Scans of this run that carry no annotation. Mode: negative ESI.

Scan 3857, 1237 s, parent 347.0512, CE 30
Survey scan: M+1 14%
53.980 (26);
61.988 (30);
96.960 (49);
97.028 (62);
97.034 (52);
104.048 (28);
121.030 (1000);
203.033 (125);
204.231 (26);
265.049 (251);
265.148 (435);
336.818 (30)

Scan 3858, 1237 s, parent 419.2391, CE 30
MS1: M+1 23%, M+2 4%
59.014 (352);
97.032 (117);
141.017 (340);
216.982 (86);
243.858 (76);
255.233 (1000);
337.237 (818)

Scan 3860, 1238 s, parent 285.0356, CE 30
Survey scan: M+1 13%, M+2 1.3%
59.014 (115);
121.030 (1000);
141.017 (58);
203.034 (310)

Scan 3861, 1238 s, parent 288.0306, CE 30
59.014 (1000);
61.988 (212);
158.939 (67);
203.973 (84);
206.007 (58);
227.974 (86);
229.989 (26);
288.031 (28)

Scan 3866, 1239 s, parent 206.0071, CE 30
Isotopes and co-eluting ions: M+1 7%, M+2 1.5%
61.988 (1000)

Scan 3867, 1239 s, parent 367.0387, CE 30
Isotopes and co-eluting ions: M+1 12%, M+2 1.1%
59.014 (127);
97.032 (26);
121.030 (1000);
141.017 (79);
203.033 (490);
285.271 (33);
348.896 (23)

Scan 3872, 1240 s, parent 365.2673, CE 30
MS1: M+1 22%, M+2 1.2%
59.014 (148);
97.029 (26);
118.970 (41);
201.026 (147);
283.264 (1000);
365.267 (208)

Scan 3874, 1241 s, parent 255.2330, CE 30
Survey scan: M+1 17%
72.035 (11);
255.233 (1000)

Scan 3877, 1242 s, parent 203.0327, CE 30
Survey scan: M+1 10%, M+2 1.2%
59.014 (45);
121.030 (1000)

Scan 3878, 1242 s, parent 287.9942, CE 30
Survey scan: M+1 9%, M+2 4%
59.014 (1000);
61.988 (197);
97.029 (20);
158.939 (56);
203.973 (74);
206.007 (55);
227.973 (94);
229.989 (29);
287.997 (22)

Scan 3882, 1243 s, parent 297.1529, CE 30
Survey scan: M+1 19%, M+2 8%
84.065 (16);
97.030 (78);
183.012 (46);
297.153 (1000)

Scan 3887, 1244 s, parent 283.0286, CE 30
59.014 (615);
201.026 (1000)

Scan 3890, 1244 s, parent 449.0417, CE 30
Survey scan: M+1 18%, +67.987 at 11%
59.014 (195);
62.016 (66);
72.080 (59);
97.031 (130);
121.029 (999);
141.017 (407);
145.090 (60);
203.033 (1000);
219.823 (59);
327.735 (64)

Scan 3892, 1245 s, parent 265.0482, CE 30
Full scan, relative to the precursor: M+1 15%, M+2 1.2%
72.018 (33);
96.960 (221);
121.030 (1000);
265.049 (53)

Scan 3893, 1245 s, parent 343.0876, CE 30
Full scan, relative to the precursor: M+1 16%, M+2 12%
59.014 (1000);
97.028 (29);
116.972 (50);
121.029 (97);
178.989 (147);
241.020 (32);
241.032 (22);
241.056 (234);
283.264 (23)

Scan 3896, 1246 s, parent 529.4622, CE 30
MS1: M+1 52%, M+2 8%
97.028 (201);
97.033 (134);
141.018 (141);
283.264 (183);
410.388 (123);
529.460 (1000)

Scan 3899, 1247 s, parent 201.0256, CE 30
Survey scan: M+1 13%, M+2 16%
59.014 (1000);
157.036 (70);
159.015 (54);
201.026 (234)

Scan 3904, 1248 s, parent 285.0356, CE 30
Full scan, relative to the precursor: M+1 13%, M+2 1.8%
59.014 (126);
72.002 (36);
121.030 (1000);
141.017 (47);
203.033 (311)

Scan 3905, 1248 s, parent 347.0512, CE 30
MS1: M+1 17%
59.014 (59);
61.988 (31);
96.960 (61);
97.028 (42);
119.948 (27);
121.030 (1000);
170.180 (27);
203.033 (79);
265.048 (225);
265.148 (461);
265.174 (41)

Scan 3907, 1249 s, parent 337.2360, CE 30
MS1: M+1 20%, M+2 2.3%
59.014 (121);
255.233 (1000);
337.236 (186)

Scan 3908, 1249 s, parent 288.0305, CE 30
59.014 (1000);
61.988 (222);
97.029 (45);
158.939 (76);
203.973 (93);
206.007 (55);
227.974 (87);
229.989 (28);
288.031 (42)

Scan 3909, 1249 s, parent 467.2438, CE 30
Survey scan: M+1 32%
59.014 (1000);
66.969 (78);
97.027 (126);
97.033 (161);
119.947 (101);
244.819 (99);
327.712 (81)

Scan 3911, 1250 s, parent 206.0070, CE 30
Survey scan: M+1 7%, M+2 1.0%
61.988 (1000);
121.030 (25)

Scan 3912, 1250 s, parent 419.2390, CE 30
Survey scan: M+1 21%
59.014 (372);
97.030 (183);
141.017 (332);
212.984 (82);
216.980 (103);
255.233 (1000);
337.236 (784);
365.213 (97);
380.696 (95);
387.278 (108)

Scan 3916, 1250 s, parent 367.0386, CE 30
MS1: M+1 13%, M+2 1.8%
59.014 (93);
121.030 (1000);
141.017 (71);
203.033 (383)

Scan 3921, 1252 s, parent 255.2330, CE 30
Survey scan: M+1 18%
72.035 (9);
255.233 (1000)

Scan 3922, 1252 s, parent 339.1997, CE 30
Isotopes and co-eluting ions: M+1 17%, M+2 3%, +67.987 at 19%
73.005 (21);
73.009 (21);
92.928 (28);
97.032 (9);
116.972 (12);
183.012 (27);
257.239 (19);
339.200 (1000)

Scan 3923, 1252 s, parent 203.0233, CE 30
59.014 (43);
121.030 (1000)

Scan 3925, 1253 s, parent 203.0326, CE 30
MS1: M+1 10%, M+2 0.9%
59.014 (48);
121.030 (1000)

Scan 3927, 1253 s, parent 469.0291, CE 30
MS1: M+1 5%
59.014 (440);
97.028 (83);
97.033 (81);
141.017 (1000);
159.043 (67);
223.022 (84);
283.281 (73);
325.184 (249)

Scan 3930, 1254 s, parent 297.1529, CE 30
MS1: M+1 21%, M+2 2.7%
59.014 (28);
92.866 (14);
97.030 (22);
118.060 (15);
183.012 (40);
297.153 (1000)

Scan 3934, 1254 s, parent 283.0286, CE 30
59.014 (451);
118.969 (139);
201.026 (1000)

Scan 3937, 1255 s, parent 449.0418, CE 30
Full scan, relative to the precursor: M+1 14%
59.014 (178);
97.027 (92);
121.030 (1000);
141.018 (299);
203.033 (996)

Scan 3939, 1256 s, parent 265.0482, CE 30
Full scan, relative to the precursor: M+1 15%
72.020 (28);
96.960 (225);
121.030 (1000);
265.049 (54)

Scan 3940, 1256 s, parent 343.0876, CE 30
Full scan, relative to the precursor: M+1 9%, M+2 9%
59.014 (1000);
97.028 (26);
116.973 (39);
121.030 (117);
178.988 (161);
199.009 (33);
226.175 (20);
241.020 (46);
241.056 (239);
334.045 (21)

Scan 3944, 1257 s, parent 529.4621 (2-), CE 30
97.027 (25);
97.032 (32);
138.835 (23);
283.265 (50);
365.267 (59);
392.051 (30);
529.462 (1000);
623.838 (27);
1012.693 (29)

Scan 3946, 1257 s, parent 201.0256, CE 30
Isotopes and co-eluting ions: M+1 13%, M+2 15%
59.014 (1000);
157.036 (93);
159.015 (47);
201.025 (253)

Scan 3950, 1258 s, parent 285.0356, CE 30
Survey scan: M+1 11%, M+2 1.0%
59.014 (116);
72.105 (25);
121.030 (1000);
141.017 (50);
203.034 (277)

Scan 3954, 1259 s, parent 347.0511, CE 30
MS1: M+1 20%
59.014 (38);
61.988 (51);
96.960 (44);
97.031 (40);
114.072 (24);
121.030 (1000);
156.104 (25);
199.130 (24);
203.033 (109);
265.048 (220);
265.148 (439);
276.999 (25)

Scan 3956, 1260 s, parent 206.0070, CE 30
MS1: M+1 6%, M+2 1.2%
61.988 (1000)

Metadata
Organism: Mus musculus
Acquired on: Thermo Q Exactive Plus Orbitrap
Study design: Mouse N2A cells lacking Piezo1 were transfected with an empty tdTomato vector (mock), TMEM120A or TMEM120B. Lipid profiles were compared to test whether TMEM120A changes cellular lipid content, which could explain its inhibition of PIEZO2 channels.
This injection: method: negative ionization, reversed phase lipidomics; strain: N2A Piezo1 knockout cell line; material: Neuro2A cells; time: 48 hours after transfection; chromatography: Reversed phase; Agilent InfinityLab Poroshell 120 EC-C18 (100 x 3mm,2.7um)
Project: Analysis of lipid profiles of N2A-Pz1-KO cells expressing tdTOMATO-vector (mock), TMEM120A, or TMEM120B
